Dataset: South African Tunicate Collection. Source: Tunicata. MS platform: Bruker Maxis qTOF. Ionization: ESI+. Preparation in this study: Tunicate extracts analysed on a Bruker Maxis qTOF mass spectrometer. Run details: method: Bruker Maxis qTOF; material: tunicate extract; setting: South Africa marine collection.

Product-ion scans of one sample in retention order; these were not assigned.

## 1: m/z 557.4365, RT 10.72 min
<mass_to_charge>298.313 393.387 443.857 444.259 554.376 554.548 555.369 555.459 555.549 557.438</mass_to_charge>
<rel>5 7 6 6 5 20 8 6 8 100</rel>

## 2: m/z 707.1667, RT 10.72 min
<mass_to_charge>184.074 223.063 297.082 359.025 372.110 373.098 374.099 430.089 446.125 707.170</mass_to_charge>
<rel>13 8 7 7 12 12 6 7 11 100</rel>

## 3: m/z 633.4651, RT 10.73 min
<mass_to_charge>111.047 155.070 164.152 186.240 316.255 320.221 630.460 631.440 631.558 633.470</mass_to_charge>
<rel>4 4 4 4 3 4 3 5 3 100</rel>

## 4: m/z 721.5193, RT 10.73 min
<mass_to_charge>184.075 185.079 257.226 260.241 546.490 708.539 718.593 719.478 719.603 721.521</mass_to_charge>
<rel>37 9 9 10 18 13 7 16 6 100</rel>

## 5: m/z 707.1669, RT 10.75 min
<mass_to_charge>184.076 223.063 285.016 300.069 355.072 356.074 373.103 704.507 704.577 707.167</mass_to_charge>
<rel>20 10 10 11 9 13 10 15 11 100</rel>

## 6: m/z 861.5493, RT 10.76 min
<mass_to_charge>163.113 415.176 416.178 471.239 472.243 527.302 528.304 637.300 693.365 749.426</mass_to_charge>
<rel>22 99 23 68 19 100 32 21 40 31</rel>

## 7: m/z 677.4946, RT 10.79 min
<mass_to_charge>184.071 215.092 293.173 294.134 335.221 391.298 422.251 674.457 675.457 677.496</mass_to_charge>
<rel>5 4 7 5 3 3 4 11 11 100</rel>

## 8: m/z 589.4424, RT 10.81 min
<mass_to_charge>127.038 151.034 156.075 193.044 211.062 419.242 420.247 479.260 531.358 589.443</mass_to_charge>
<rel>2 3 3 4 4 3 4 6 3 100</rel>

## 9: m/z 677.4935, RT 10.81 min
<mass_to_charge>186.095 200.098 250.141 293.175 294.135 294.178 331.169 674.463 675.465 677.495</mass_to_charge>
<rel>3 3 3 3 3 2 2 17 5 100</rel>

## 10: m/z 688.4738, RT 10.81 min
<mass_to_charge>187.074 205.085 223.098 233.080 251.091 269.102 519.290 631.417 686.453 688.475</mass_to_charge>
<rel>17 46 16 35 100 58 38 30 24 83</rel>

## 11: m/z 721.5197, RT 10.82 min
<mass_to_charge>184.074 185.074 260.239 495.221 611.358 708.550 717.575 719.467 719.597 721.518</mass_to_charge>
<rel>34 5 8 6 5 12 5 27 6 100</rel>

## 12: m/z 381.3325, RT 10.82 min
<mass_to_charge>127.081 222.896 362.377 363.373 364.392 365.321 365.395 372.316 379.151 381.335</mass_to_charge>
<rel>4 4 7 4 13 4 5 4 4 100</rel>

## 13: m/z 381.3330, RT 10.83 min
<mass_to_charge>95.088 151.996 175.075 362.381 363.384 364.392 365.397 379.180 379.283 381.336</mass_to_charge>
<rel>4 4 5 15 4 10 5 5 4 100</rel>

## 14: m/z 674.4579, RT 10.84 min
<mass_to_charge>165.092 194.124 250.147 293.177 294.133 361.236 529.385 562.329 672.539 674.461</mass_to_charge>
<rel>15 15 20 26 17 18 24 17 33 100</rel>

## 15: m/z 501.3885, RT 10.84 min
<mass_to_charge>167.032 393.195 393.232 441.288 461.347 483.440 498.431 498.489 499.356 501.392</mass_to_charge>
<rel>6 6 9 12 8 5 7 6 6 100</rel>

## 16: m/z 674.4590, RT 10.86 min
<mass_to_charge>184.069 194.127 207.141 250.145 252.096 273.231 361.237 421.253 672.539 674.462</mass_to_charge>
<rel>16 14 15 24 14 13 12 17 31 100</rel>

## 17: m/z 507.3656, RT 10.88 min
<mass_to_charge>281.036 377.812 395.235 395.804 485.809 489.481 503.828 505.287 505.350 507.361</mass_to_charge>
<rel>5 7 12 7 5 5 6 5 38 100</rel>

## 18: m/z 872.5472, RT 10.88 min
<mass_to_charge>298.175 354.167 372.180 390.188 391.193 605.400 761.418 812.528 813.549 872.551</mass_to_charge>
<rel>14 11 21 25 14 10 11 12 13 100</rel>

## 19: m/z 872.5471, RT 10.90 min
<mass_to_charge>326.177 344.184 372.178 390.194 391.195 605.396 812.525 813.545 814.537 872.549</mass_to_charge>
<rel>14 16 10 16 14 12 15 19 13 100</rel>

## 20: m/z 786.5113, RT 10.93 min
<mass_to_charge>184.074 300.162 318.172 328.155 346.166 364.178 554.348 726.491 727.507 786.514</mass_to_charge>
<rel>15 13 11 7 23 10 7 12 12 100</rel>

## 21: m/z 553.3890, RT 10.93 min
<mass_to_charge>147.113 225.159 298.317 313.720 467.807 511.392 550.619 551.375 551.629 553.391</mass_to_charge>
<rel>8 8 5 7 6 7 14 15 9 100</rel>

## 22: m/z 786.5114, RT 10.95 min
<mass_to_charge>184.073 300.160 318.170 328.156 346.165 364.176 614.366 726.491 727.496 786.512</mass_to_charge>
<rel>13 11 11 11 31 10 12 18 12 100</rel>

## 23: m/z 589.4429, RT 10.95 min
<mass_to_charge>109.103 239.139 302.289 310.311 449.402 463.302 586.422 587.481 587.518 589.443</mass_to_charge>
<rel>10 5 6 7 6 5 6 7 7 100</rel>

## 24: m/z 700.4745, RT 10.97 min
<mass_to_charge>246.149 256.134 274.144 292.156 302.137 320.149 528.330 588.348 640.452 700.475</mass_to_charge>
<rel>6 18 20 12 9 51 27 10 21 100</rel>

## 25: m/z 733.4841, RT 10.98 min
<mass_to_charge>143.088 184.076 449.214 450.217 561.344 562.337 673.464 729.506 730.617 733.484</mass_to_charge>
<rel>12 23 11 10 24 10 16 10 10 100</rel>

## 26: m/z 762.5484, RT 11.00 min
<mass_to_charge>184.073 305.149 334.272 346.171 364.183 494.305 647.445 759.577 760.575 762.548</mass_to_charge>
<rel>11 3 4 2 3 2 2 7 12 100</rel>

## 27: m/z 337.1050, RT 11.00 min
<mass_to_charge>136.111 303.315 316.299 317.309 321.318 333.185 334.308 335.167 335.315 337.105</mass_to_charge>
<rel>4 5 5 3 4 4 5 4 15 100</rel>

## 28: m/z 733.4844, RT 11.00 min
<mass_to_charge>184.074 279.086 449.213 561.339 562.345 621.357 673.462 731.527 731.638 733.486</mass_to_charge>
<rel>20 17 16 28 17 16 16 16 14 100</rel>

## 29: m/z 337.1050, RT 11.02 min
<mass_to_charge>120.089 123.113 127.074 135.116 224.133 334.311 335.177 335.222 335.319 337.105</mass_to_charge>
<rel>5 6 5 4 5 13 5 5 10 100</rel>

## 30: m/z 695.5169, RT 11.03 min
<mass_to_charge>246.148 256.134 274.144 302.140 320.149 506.347 528.329 588.350 640.448 692.513</mass_to_charge>
<rel>32 31 25 36 100 28 52 31 76 30</rel>

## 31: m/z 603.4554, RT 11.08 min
<mass_to_charge>160.085 207.070 314.266 584.584 595.423 600.424 600.566 601.457 601.579 603.459</mass_to_charge>
<rel>8 14 8 10 8 10 10 20 10 100</rel>

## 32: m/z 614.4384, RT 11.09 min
<mass_to_charge>316.115 372.179 390.189 391.190 446.254 502.314 503.318 611.577 612.588 614.438</mass_to_charge>
<rel>2 2 12 2 2 24 9 1 1 100</rel>

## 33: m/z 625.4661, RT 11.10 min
<mass_to_charge>181.049 207.069 235.061 253.071 254.071 271.082 272.084 348.325 383.203 623.494</mass_to_charge>
<rel>23 19 26 100 20 39 19 22 24 20</rel>

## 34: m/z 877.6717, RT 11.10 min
<mass_to_charge>241.127 446.302 569.544 814.564 815.579 873.577 873.707 874.579 874.703 877.672</mass_to_charge>
<rel>8 8 8 17 10 17 8 17 8 100</rel>

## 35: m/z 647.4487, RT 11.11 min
<mass_to_charge>311.078 337.106 405.187 423.198 424.202 517.317 535.328 536.326 645.485 647.452</mass_to_charge>
<rel>3 4 9 12 4 5 26 9 4 100</rel>

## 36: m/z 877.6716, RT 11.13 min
<mass_to_charge>320.193 332.236 497.298 584.416 873.581 874.508 874.600 874.686 875.584 877.676</mass_to_charge>
<rel>7 7 7 7 15 7 13 7 11 100</rel>

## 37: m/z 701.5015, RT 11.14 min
<mass_to_charge>184.075 200.148 256.140 320.153 459.322 487.313 505.331 589.378 640.454 701.510</mass_to_charge>
<rel>17 13 16 24 27 10 10 16 12 100</rel>

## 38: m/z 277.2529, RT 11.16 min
<mass_to_charge>136.091 137.097 149.028 254.070 259.144 260.234 275.130 275.200 275.240 277.253</mass_to_charge>
<rel>9 17 13 12 9 13 11 10 11 100</rel>

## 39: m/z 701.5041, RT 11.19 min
<mass_to_charge>117.059 209.085 279.111 356.306 459.322 487.311 589.378 645.418 699.455 701.502</mass_to_charge>
<rel>8 9 8 8 13 11 24 10 9 100</rel>

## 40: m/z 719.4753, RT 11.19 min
<mass_to_charge>184.072 210.079 265.072 333.153 348.147 506.349 607.341 659.460 717.477 719.477</mass_to_charge>
<rel>17 10 9 10 19 9 14 13 10 100</rel>

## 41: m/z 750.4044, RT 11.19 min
<mass_to_charge>348.331 693.339 694.364 709.379 710.383 711.378 712.383 713.389 747.559 747.618</mass_to_charge>
<rel>10 7 5 100 47 52 28 7 5 6</rel>

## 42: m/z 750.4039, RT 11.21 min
<mass_to_charge>227.202 693.336 709.378 710.381 711.378 712.383 750.403</mass_to_charge>
<rel>5 7 100 55 66 20 6</rel>

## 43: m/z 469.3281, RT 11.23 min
<mass_to_charge>157.103 329.174 467.264 469.328</mass_to_charge>
<rel>5 7 4 100</rel>

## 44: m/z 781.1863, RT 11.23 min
<mass_to_charge>184.072 285.017 337.101 355.076 357.067 363.020 432.082 447.117 777.575 781.190</mass_to_charge>
<rel>42 15 40 14 12 13 15 13 15 100</rel>

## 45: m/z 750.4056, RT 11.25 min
<mass_to_charge>709.380 710.384 711.381 712.382</mass_to_charge>
<rel>100 45 48 20</rel>

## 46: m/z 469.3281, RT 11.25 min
<mass_to_charge>163.114 240.109 263.171 317.330 369.167 467.104 467.266 467.302 467.369 469.328</mass_to_charge>
<rel>5 6 6 6 4 6 4 4 12 100</rel>

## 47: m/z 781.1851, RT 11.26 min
<mass_to_charge>184.074 284.046 337.106 355.068 357.075 373.098 505.115 777.565 779.668 781.184</mass_to_charge>
<rel>31 10 28 9 12 9 9 20 11 100</rel>

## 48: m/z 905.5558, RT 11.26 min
<mass_to_charge>331.113 349.130 367.143 784.562 842.579 843.575 847.578 902.593 903.601 905.564</mass_to_charge>
<rel>16 33 18 18 16 18 14 96 58 100</rel>

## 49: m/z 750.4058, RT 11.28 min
<mass_to_charge>709.383 710.386 711.382 712.384</mass_to_charge>
<rel>100 31 39 16</rel>

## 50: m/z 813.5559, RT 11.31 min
<mass_to_charge>277.104 287.090 289.161 323.114 362.159 737.510 753.536 756.531 811.563 813.562</mass_to_charge>
<rel>29 28 27 50 52 29 37 42 30 100</rel>

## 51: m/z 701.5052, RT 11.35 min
<mass_to_charge>459.321 506.333 589.378 594.395 698.490 698.993 699.466 699.500 699.968 701.510</mass_to_charge>
<rel>19 12 11 19 31 32 11 15 11 100</rel>

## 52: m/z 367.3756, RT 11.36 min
<mass_to_charge>94.065 282.280 306.283 310.316 324.322 331.346 349.347 365.137 365.183 367.377</mass_to_charge>
<rel>13 22 13 17 16 24 45 100 23 74</rel>

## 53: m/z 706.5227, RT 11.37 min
<mass_to_charge>184.072 262.148 280.152 306.141 324.147 370.155 482.277 594.406 703.559 706.527</mass_to_charge>
<rel>11 14 11 14 13 19 30 14 13 100</rel>

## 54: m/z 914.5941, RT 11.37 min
<mass_to_charge>175.137 336.160 378.194 400.172 418.185 419.192 795.527 854.577 856.597 914.600</mass_to_charge>
<rel>8 8 9 9 20 9 8 24 18 100</rel>

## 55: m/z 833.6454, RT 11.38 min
<mass_to_charge>184.074 200.114 295.126 332.817 774.549 776.553 777.557 830.602 831.636 833.648</mass_to_charge>
<rel>14 7 8 8 9 13 8 13 9 100</rel>

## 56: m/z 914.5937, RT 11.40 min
<mass_to_charge>360.185 378.193 400.173 418.186 742.447 744.467 854.574 856.594 911.641 914.600</mass_to_charge>
<rel>7 14 7 14 7 8 16 7 6 100</rel>

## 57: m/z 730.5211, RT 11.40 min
<mass_to_charge>207.102 235.098 249.113 261.076 279.087 297.098 561.342 621.364 673.468 730.521</mass_to_charge>
<rel>25 28 19 28 100 24 51 42 70 64</rel>

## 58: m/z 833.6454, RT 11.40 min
<mass_to_charge>122.095 277.105 300.281 311.284 773.521 776.574 830.559 830.604 831.626 833.648</mass_to_charge>
<rel>5 7 8 8 6 9 8 5 6 100</rel>

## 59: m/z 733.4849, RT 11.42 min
<mass_to_charge>207.102 233.080 279.087 297.096 561.336 621.362 673.464 674.465 730.519 733.486</mass_to_charge>
<rel>8 8 32 8 11 10 16 7 8 100</rel>

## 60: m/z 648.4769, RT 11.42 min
<mass_to_charge>190.125 276.158 286.145 304.155 322.164 347.179 378.223 406.222 441.286 648.478</mass_to_charge>
<rel>15 11 20 12 13 14 11 14 13 100</rel>

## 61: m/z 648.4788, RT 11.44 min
<mass_to_charge>190.125 245.120 286.144 291.119 322.164 347.179 350.164 434.289 645.486 648.481</mass_to_charge>
<rel>27 14 28 20 14 22 15 17 20 100</rel>

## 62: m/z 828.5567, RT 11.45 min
<mass_to_charge>288.163 300.164 309.282 334.161 374.158 656.405 657.403 768.542 770.552 828.557</mass_to_charge>
<rel>10 10 23 22 20 8 10 20 14 100</rel>

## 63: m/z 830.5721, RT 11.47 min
<mass_to_charge>288.162 295.119 309.279 334.167 374.161 553.390 768.538 770.555 828.560 830.573</mass_to_charge>
<rel>12 17 14 19 14 10 13 18 98 100</rel>

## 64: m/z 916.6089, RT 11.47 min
<mass_to_charge>314.180 332.186 360.182 378.189 396.199 854.570 856.596 857.582 914.598 916.610</mass_to_charge>
<rel>8 7 8 11 6 7 12 12 37 100</rel>

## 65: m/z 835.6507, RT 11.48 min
<mass_to_charge>259.095 277.112 295.117 773.506 831.574 832.576 833.539 833.645 835.650</mass_to_charge>
<rel>4 8 8 5 11 10 30 100 18</rel>

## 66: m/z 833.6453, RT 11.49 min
<mass_to_charge>277.108 295.119 334.166 658.425 770.558 773.513 829.566 830.571 831.575 833.646</mass_to_charge>
<rel>16 17 14 8 8 7 10 57 45 100</rel>

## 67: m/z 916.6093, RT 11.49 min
<mass_to_charge>321.136 332.186 360.177 378.189 419.191 856.587 857.599 913.626 914.592 916.610</mass_to_charge>
<rel>9 11 18 25 8 9 15 11 37 100</rel>

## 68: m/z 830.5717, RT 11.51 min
<mass_to_charge>277.107 295.120 309.280 334.170 656.415 768.541 770.554 771.553 828.559 830.573</mass_to_charge>
<rel>8 10 6 17 7 13 12 9 57 100</rel>

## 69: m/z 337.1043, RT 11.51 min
<mass_to_charge>94.062 95.084 188.076 205.119 224.124 293.170 318.320 321.320 335.301 337.106</mass_to_charge>
<rel>4 8 5 6 5 4 6 5 4 100</rel>

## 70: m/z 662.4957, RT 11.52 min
<mass_to_charge>295.199 336.186 337.164 420.312 421.309 438.247 550.372 660.472 660.532 662.496</mass_to_charge>
<rel>7 7 9 19 7 10 22 10 8 100</rel>

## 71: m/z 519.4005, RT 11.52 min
<mass_to_charge>213.131 237.148 280.233 320.320 330.843 517.367 519.402</mass_to_charge>
<rel>8 7 6 8 5 21 100</rel>

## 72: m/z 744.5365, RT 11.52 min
<mass_to_charge>251.094 318.221 631.398 632.406 693.356 709.382 710.375 742.522 742.627 744.539</mass_to_charge>
<rel>9 9 12 20 12 100 10 35 8 95</rel>

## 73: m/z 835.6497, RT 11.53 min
<mass_to_charge>231.102 249.113 277.110 295.121 773.518 831.579 832.577 833.543 833.648 835.652</mass_to_charge>
<rel>14 11 21 30 11 34 18 58 100 28</rel>

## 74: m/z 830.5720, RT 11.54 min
<mass_to_charge>277.107 288.160 295.119 309.280 316.154 334.165 658.431 770.552 828.560 830.576</mass_to_charge>
<rel>8 9 10 7 7 14 8 11 41 100</rel>

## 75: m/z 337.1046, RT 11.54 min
<mass_to_charge>300.688 318.321 335.176 335.225 335.301 337.106</mass_to_charge>
<rel>5 5 3 5 3 100</rel>

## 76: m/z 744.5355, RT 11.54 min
<mass_to_charge>308.151 520.284 575.357 630.400 631.400 632.412 633.415 709.380 742.526 744.540</mass_to_charge>
<rel>10 11 9 10 10 22 9 41 47 100</rel>

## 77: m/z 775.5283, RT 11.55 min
<mass_to_charge>184.074 216.062 533.267 551.301 663.411 664.405 715.511 772.523 773.611 775.532</mass_to_charge>
<rel>14 8 11 10 8 7 8 8 14 100</rel>

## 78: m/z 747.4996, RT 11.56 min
<mass_to_charge>205.088 251.093 252.096 575.355 709.382 710.387 711.381 744.536 745.544 747.503</mass_to_charge>
<rel>9 38 8 13 48 17 18 18 18 100</rel>

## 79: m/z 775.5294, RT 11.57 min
<mass_to_charge>184.074 322.914 365.206 533.260 603.391 635.894 663.416 692.466 773.663 775.535</mass_to_charge>
<rel>9 6 7 11 8 6 8 7 7 100</rel>

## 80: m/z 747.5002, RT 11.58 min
<mass_to_charge>205.087 251.093 269.103 575.356 687.481 709.381 710.385 744.538 745.543 747.503</mass_to_charge>
<rel>15 52 10 9 10 16 7 12 8 100</rel>

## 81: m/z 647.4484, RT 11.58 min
<mass_to_charge>167.070 213.078 423.199 425.216 477.321 535.326 536.328 537.337 589.444 647.451</mass_to_charge>
<rel>4 10 9 4 6 15 5 7 4 100</rel>

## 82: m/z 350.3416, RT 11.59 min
<mass_to_charge>121.100 151.150 170.140 291.286 305.104 332.327 333.336 334.338 348.331 350.343</mass_to_charge>
<rel>3 4 3 4 3 10 7 7 16 100</rel>

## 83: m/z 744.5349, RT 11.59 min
<mass_to_charge>205.088 223.097 233.082 251.093 269.103 463.230 575.354 687.477 742.521 744.538</mass_to_charge>
<rel>25 17 20 100 32 15 20 23 33 63</rel>

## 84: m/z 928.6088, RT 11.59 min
<mass_to_charge>326.173 344.183 345.186 372.178 390.195 390.234 868.587 869.604 870.627 928.613</mass_to_charge>
<rel>7 13 9 7 21 6 13 9 7 100</rel>

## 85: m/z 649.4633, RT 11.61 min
<mass_to_charge>195.066 213.075 423.199 477.318 535.323 536.326 537.337 589.443 647.447 649.462</mass_to_charge>
<rel>8 26 11 9 20 8 10 15 57 100</rel>

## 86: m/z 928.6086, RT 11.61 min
<mass_to_charge>326.176 327.179 344.186 372.180 373.179 390.188 816.495 868.593 869.597 928.609</mass_to_charge>
<rel>10 5 11 6 8 20 4 13 6 100</rel>

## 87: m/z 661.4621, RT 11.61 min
<mass_to_charge>109.101 269.099 286.101 330.316 477.311 489.817 549.341 550.343 658.503 661.462</mass_to_charge>
<rel>6 8 6 11 6 6 12 6 6 100</rel>

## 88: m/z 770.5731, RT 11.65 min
<mass_to_charge>207.151 235.094 261.073 307.079 477.313 533.275 551.289 663.402 767.600 770.579</mass_to_charge>
<rel>36 53 37 34 42 37 39 74 42 100</rel>

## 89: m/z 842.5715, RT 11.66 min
<mass_to_charge>282.150 300.163 318.173 319.173 346.165 670.421 722.523 782.556 783.559 842.576</mass_to_charge>
<rel>8 12 14 7 23 13 6 17 13 100</rel>

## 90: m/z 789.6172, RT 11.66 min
<mass_to_charge>146.978 184.076 312.141 732.547 785.580 786.615 786.687 787.570 787.743 789.621</mass_to_charge>
<rel>6 11 8 11 15 6 11 12 11 100</rel>

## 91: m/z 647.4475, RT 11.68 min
<mass_to_charge>193.053 211.061 363.179 423.198 474.284 475.304 535.324 536.332 587.436 647.448</mass_to_charge>
<rel>8 15 10 6 8 9 17 7 7 100</rel>

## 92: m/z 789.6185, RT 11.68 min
<mass_to_charge>130.158 132.100 184.072 390.079 614.323 785.578 786.479 787.596 789.617</mass_to_charge>
<rel>5 4 3 3 3 6 3 7 100</rel>

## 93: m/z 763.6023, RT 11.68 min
<mass_to_charge>184.076 244.160 282.283 382.929 548.383 600.553 760.222 760.530 761.536 763.600</mass_to_charge>
<rel>9 9 9 10 19 12 13 42 38 100</rel>

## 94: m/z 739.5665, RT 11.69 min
<mass_to_charge>244.134 262.144 308.151 553.367 570.382 572.389 575.431 630.400 632.418 684.518</mass_to_charge>
<rel>63 93 79 67 51 51 63 54 69 100</rel>

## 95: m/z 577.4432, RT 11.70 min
<mass_to_charge>164.919 253.204 295.188 345.336 535.233 537.235 560.496 575.378 575.428 577.442</mass_to_charge>
<rel>6 6 11 6 9 8 7 6 9 100</rel>

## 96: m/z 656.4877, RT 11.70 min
<mass_to_charge>179.070 197.081 225.076 432.239 437.212 467.339 544.362 546.374 549.340 656.485</mass_to_charge>
<rel>25 21 57 18 34 24 22 32 100 98</rel>

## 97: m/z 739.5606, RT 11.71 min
<mass_to_charge>251.090 290.136 302.205 308.150 572.396 575.425 630.397 632.416 684.518 739.558</mass_to_charge>
<rel>28 27 25 78 53 39 33 62 48 100</rel>

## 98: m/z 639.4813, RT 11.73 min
<mass_to_charge>161.059 179.071 180.075 197.083 207.063 225.076 243.088 264.124 355.214 467.336</mass_to_charge>
<rel>17 33 19 15 21 100 19 17 24 25</rel>

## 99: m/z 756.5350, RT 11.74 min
<mass_to_charge>122.096 246.148 320.150 321.151 584.394 585.391 644.411 696.513 711.381 756.539</mass_to_charge>
<rel>11 10 29 14 15 8 11 15 9 100</rel>

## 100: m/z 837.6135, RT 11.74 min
<mass_to_charge>300.159 318.175 328.152 346.165 610.405 670.427 722.532 782.549 783.562 834.549</mass_to_charge>
<rel>41 24 35 100 22 26 20 45 22 18</rel>

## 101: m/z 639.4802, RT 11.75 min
<mass_to_charge>161.061 179.071 189.055 207.064 225.078 243.089 264.125 355.212 467.337 468.340</mass_to_charge>
<rel>26 29 21 26 100 41 18 29 22 17</rel>

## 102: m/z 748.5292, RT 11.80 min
<mass_to_charge>228.082 233.082 320.151 442.283 576.387 688.518 689.510 709.377 711.380 748.531</mass_to_charge>
<rel>15 15 24 19 16 31 19 26 17 100</rel>

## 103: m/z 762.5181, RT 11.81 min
<mass_to_charge>145.102 219.100 257.140 265.104 321.154 698.527 701.484 758.547 759.541 762.521</mass_to_charge>
<rel>25 26 28 84 41 26 33 76 84 100</rel>

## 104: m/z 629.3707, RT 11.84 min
<mass_to_charge>134.108 149.130 316.299 318.894 334.345 600.541 626.606 626.957 627.541 629.370</mass_to_charge>
<rel>8 12 12 8 9 9 10 10 12 100</rel>

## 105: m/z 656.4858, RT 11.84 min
<mass_to_charge>207.065 225.076 337.211 377.181 445.335 489.324 544.362 546.376 549.341 656.485</mass_to_charge>
<rel>23 60 17 21 17 18 43 26 22 100</rel>

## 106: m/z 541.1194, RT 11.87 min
<mass_to_charge>221.081 281.046 282.280 300.063 417.022 499.271 521.143 538.461 539.160 541.121</mass_to_charge>
<rel>9 8 14 10 9 9 8 8 8 100</rel>

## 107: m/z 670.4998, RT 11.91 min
<mass_to_charge>316.114 334.125 428.234 429.244 446.252 447.252 449.256 558.372 559.376 670.501</mass_to_charge>
<rel>3 10 9 4 23 9 3 40 19 100</rel>

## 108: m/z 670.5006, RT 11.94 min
<mass_to_charge>316.113 334.124 428.240 446.251 447.255 558.376 559.378 560.384 668.644 670.500</mass_to_charge>
<rel>3 5 3 20 5 33 11 4 2 100</rel>

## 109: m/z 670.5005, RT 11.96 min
<mass_to_charge>316.116 334.128 428.238 446.250 447.255 558.375 559.378 560.385 668.650 670.500</mass_to_charge>
<rel>1 4 2 14 4 33 11 3 2 100</rel>

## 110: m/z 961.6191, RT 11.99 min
<mass_to_charge>303.130 349.130 388.191 899.640 901.607 902.589 957.651 958.662 959.662 961.624</mass_to_charge>
<rel>21 23 10 17 16 14 10 91 42 100</rel>

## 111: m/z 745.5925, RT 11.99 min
<mass_to_charge>121.109 297.297 463.311 463.349 575.422 709.379 710.382 743.523 743.773 745.597</mass_to_charge>
<rel>8 7 9 8 9 23 7 13 8 100</rel>

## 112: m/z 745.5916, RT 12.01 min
<mass_to_charge>184.074 573.374 573.882 677.500 678.491 709.375 710.380 719.274 743.573 745.595</mass_to_charge>
<rel>3 2 3 3 3 14 2 3 3 100</rel>

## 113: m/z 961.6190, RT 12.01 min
<mass_to_charge>321.131 331.123 349.129 406.184 423.198 901.604 957.646 958.662 959.663 961.625</mass_to_charge>
<rel>10 15 40 13 14 13 16 81 74 100</rel>

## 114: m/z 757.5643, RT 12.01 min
<mass_to_charge>184.079 319.127 431.253 432.239 515.383 561.400 645.442 646.448 697.519 757.571</mass_to_charge>
<rel>8 8 7 14 14 7 17 11 7 100</rel>

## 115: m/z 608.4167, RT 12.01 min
<mass_to_charge>352.323 605.414 605.579 606.432 608.418</mass_to_charge>
<rel>8 25 7 12 100</rel>

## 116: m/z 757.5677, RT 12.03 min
<mass_to_charge>299.059 355.072 403.255 431.249 432.239 515.381 516.376 645.445 646.447 757.566</mass_to_charge>
<rel>10 8 8 20 15 21 11 17 11 100</rel>

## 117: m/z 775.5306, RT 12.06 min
<mass_to_charge>221.084 265.071 267.087 285.104 533.276 663.403 664.411 717.508 719.454 775.533</mass_to_charge>
<rel>7 4 5 6 5 17 8 5 4 100</rel>

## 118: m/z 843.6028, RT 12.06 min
<mass_to_charge>305.149 435.284 537.351 601.412 650.483 732.482 762.615 783.579 784.585 843.609</mass_to_charge>
<rel>13 9 9 9 9 10 13 19 12 100</rel>
